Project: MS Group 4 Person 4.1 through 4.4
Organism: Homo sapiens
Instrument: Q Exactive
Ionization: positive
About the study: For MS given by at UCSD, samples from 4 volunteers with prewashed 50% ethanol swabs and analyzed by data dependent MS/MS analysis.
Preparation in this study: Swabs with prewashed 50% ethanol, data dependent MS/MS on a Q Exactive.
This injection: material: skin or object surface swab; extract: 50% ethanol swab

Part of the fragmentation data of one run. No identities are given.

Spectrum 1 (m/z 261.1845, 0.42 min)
strong (>30%): 261.1847
medium (5-30%): 149.0233 205.1251
weak (<5%): 87.0452 116.0540 163.0765 163.1134

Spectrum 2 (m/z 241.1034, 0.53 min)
strong (>30%): 113.9638 172.9920 182.1174 195.1232
medium (5-30%): 83.0503 84.0458 84.0821 89.0611 90.9489 95.0504 99.0456 127.0518 131.9755 155.9764 158.9759 173.0147 179.0832 181.0856 194.9462 196.0091 218.9979 223.0980

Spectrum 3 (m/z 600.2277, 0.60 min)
strong (>30%): 120.0811 166.0863
medium (5-30%): 121.0846 167.0897 210.0534

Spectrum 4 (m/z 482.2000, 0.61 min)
strong (>30%): 120.0810 166.0863
medium (5-30%): 121.0845 167.0899
weak (<5%): 131.0506 140.0697 149.0612 238.0187

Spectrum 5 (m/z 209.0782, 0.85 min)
strong (>30%): 167.0702 209.0816
medium (5-30%): 87.0446 110.0617 121.0665 122.0980 135.0818 148.9782 149.0600 162.0938 181.0880 187.0303 187.9197 191.0816 192.1046 200.9220 203.9384 205.0409 205.0588
weak (<5%): 95.0865 113.9650 149.0976

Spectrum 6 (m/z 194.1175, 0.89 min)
strong (>30%): 89.0613 135.0461 194.1209
medium (5-30%): 98.0617 109.9605 133.0880 141.9726 142.9810 170.9760 172.9549 188.9279
weak (<5%): 107.0510 111.0457 113.9656 118.0483 135.0822 136.0492 138.0683 149.0620 149.0977 149.9640 153.0569

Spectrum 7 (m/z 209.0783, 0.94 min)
strong (>30%): 209.0782
medium (5-30%): 84.0458 87.0451 95.0507 97.0299 107.0871 109.0663 121.0667 121.1027 135.0824 149.0602 149.0982 151.0771 167.0706 181.0518 181.0882 187.0479 191.0845 192.1045 203.9413 205.0408 205.0587

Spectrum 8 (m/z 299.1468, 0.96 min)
strong (>30%): 299.1457
medium (5-30%): 89.0602 133.0876 239.1286 281.1401
weak (<5%): 87.0452 123.0822 125.0976 132.9577 144.1295 194.9467 221.0354 239.1508 241.1071 260.0847 283.1793

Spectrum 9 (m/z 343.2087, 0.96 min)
strong (>30%): 140.0682 183.0992
medium (5-30%): 181.0495 184.1026 203.0224 215.0369 221.0327 327.1140
weak (<5%): 89.0611 133.0876 136.0776 143.1085 172.1351

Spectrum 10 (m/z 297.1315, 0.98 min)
strong (>30%): 87.0455 121.0410 199.0662 217.0770 239.1293 253.1307 257.0380 265.0084 281.1399
medium (5-30%): 89.0611 107.0869 133.0875 143.1084 152.0586 164.0952 172.9546 175.0986 185.2133 207.1246 230.0262 230.8860 256.0443

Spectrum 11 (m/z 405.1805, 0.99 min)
strong (>30%): 199.0672 217.0747 245.0697
medium (5-30%): 140.0701 181.0522 218.0814 227.0587 227.0949 245.0470 246.0772 263.0800 341.1706 359.1806
weak (<5%): 167.0718 235.0887

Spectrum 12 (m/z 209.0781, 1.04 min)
strong (>30%): 187.0279 203.9383 205.0417 209.0817
medium (5-30%): 81.0710 84.0457 89.0611 97.0298 99.0455 109.0651 111.0816 123.0817 133.1026 149.0617 149.0981 151.0774 151.1137 167.0718 181.0494 183.1152 192.1045 200.9211

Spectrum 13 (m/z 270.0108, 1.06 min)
strong (>30%): 246.9944 265.0052
medium (5-30%): 183.1131 229.1182 264.9788 266.0084
weak (<5%): 103.0405 118.0878 248.0024 264.9656 267.0075

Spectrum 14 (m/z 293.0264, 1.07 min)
strong (>30%): 265.0051
medium (5-30%): 86.0979 246.9945 266.0082 270.9751 283.0158 288.0214
weak (<5%): 247.9985 267.0073 270.0150

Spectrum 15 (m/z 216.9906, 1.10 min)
strong (>30%): 194.9435 216.9905
medium (5-30%): 84.9604 95.0508 158.1200 183.1031 190.9555
weak (<5%): 91.0553 95.0868 102.9721 111.0819 146.0609 153.0922 172.1348 176.9344 193.9495 194.0786 195.9446 212.9569

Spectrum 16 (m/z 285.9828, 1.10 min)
strong (>30%): 262.9669 265.0053 285.9828
medium (5-30%): 86.0977 116.0724 165.0018 180.9958 182.1569 184.1722 216.9945 246.9986 261.9626 263.9713 267.1602 267.9765 270.0133 279.9699 280.9808 281.0097
weak (<5%): 90.9489 213.1114 228.1617

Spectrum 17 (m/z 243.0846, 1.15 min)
strong (>30%): 155.0725 243.0840
medium (5-30%): 81.0711 86.0977 95.0502 97.0658 102.0928 123.0816 123.1183 140.0488 181.0523 182.1570 193.0511 193.1388 199.0659 203.0613 207.0676 215.0588 217.0777 225.0778 226.1582 233.0731

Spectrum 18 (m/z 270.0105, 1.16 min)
strong (>30%): 246.9947 265.0050
medium (5-30%): 114.0930 248.9048 264.9796 266.0124
weak (<5%): 84.9608

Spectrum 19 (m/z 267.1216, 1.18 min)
strong (>30%): 267.1252
medium (5-30%): 207.1025 216.8941 244.8859 262.9673
weak (<5%): 81.0711 89.0608 95.0504 95.0868 99.0452 99.0816 109.0660 113.9653 120.0814 131.9753 141.0021 166.0881 175.7954 209.0817 234.9041 245.0147 245.8897

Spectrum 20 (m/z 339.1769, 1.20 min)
strong (>30%): 181.0834 279.1425
medium (5-30%): 110.0719 156.0768 182.0887 219.1137 280.1494
weak (<5%): 183.1017 219.0940 321.1474

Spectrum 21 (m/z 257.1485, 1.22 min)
strong (>30%): 140.0682
medium (5-30%): 141.0717 196.1338 212.1674 231.0319
weak (<5%): 99.0454 109.0665 123.0820 126.0931 141.0927 213.0241 234.9552

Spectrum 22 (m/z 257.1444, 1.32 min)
strong (>30%): 140.0681 257.1409
medium (5-30%): 141.0733 234.9561
weak (<5%): 109.0664 239.1272

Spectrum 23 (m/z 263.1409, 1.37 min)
strong (>30%): 86.0970 263.1393
medium (5-30%): 150.0582
weak (<5%): 87.1010 95.0505 95.0866 104.0542 109.0661 122.0723 127.0765 144.0826 166.0883 245.0968 247.0479

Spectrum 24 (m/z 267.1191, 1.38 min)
strong (>30%): 207.1024 209.0819 244.8898 245.0104
medium (5-30%): 95.0503 95.0868 99.0452 109.0659 113.9653 123.0449 123.0816 131.9756 139.0411 139.0512 209.0614 216.8942 224.1278 227.0240 234.9053 246.0173 249.1236 251.1282

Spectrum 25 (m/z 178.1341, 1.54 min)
strong (>30%): 178.1363
medium (5-30%): 91.0546 119.0493
weak (<5%): 84.0821 88.0229 95.0507 105.0713 119.0872 120.0542 121.0664 133.0662 133.1028 147.0458 151.0771 155.9748 161.0612 172.9545 174.9847

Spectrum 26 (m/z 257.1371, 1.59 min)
strong (>30%): 140.0681 183.0991 257.1402
medium (5-30%): 84.9611 95.0506 97.0662 99.0456 109.0664 167.0722 181.0520 184.1025 189.0458 234.9550 241.0159
weak (<5%): 86.0976 153.0929 207.0571 217.0398 235.0499 239.1297 241.1082

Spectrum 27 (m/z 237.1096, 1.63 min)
strong (>30%): 237.1094
medium (5-30%): 89.0602 99.0454 213.9227 220.0981
weak (<5%): 81.0709 90.9775 95.0505 109.0662 113.0611 120.0822 123.0453 123.0817 133.0875 169.9339 177.0921 183.9142 192.0565 193.0524 193.0876 210.0676 221.1201

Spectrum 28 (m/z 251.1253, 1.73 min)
strong (>30%): 251.1250
weak (<5%): 86.0975 99.0455 139.0407 191.0730 192.0801 193.0871 219.0672 223.0968 227.0254 228.0294 235.0989

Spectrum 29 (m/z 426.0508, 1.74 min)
strong (>30%): 246.9923 343.9974
medium (5-30%): 139.0389 163.0412 194.9767 223.9764 237.9558 241.9868 247.9993 259.0597 265.0029 287.0595 289.0750 314.9949 316.0068 343.9577 345.0004 362.0143 385.0240 403.0353
weak (<5%): 123.0458 140.0700

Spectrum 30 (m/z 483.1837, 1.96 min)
strong (>30%): 483.1824
medium (5-30%): 102.0929 139.0408 140.0701 151.0387 241.1443 303.0865
weak (<5%): 86.0976 123.0452 137.0612 165.0563 177.0558 178.0592 181.0501 251.1278 258.0646 267.1217 302.2022 317.0882 323.1258 381.0834
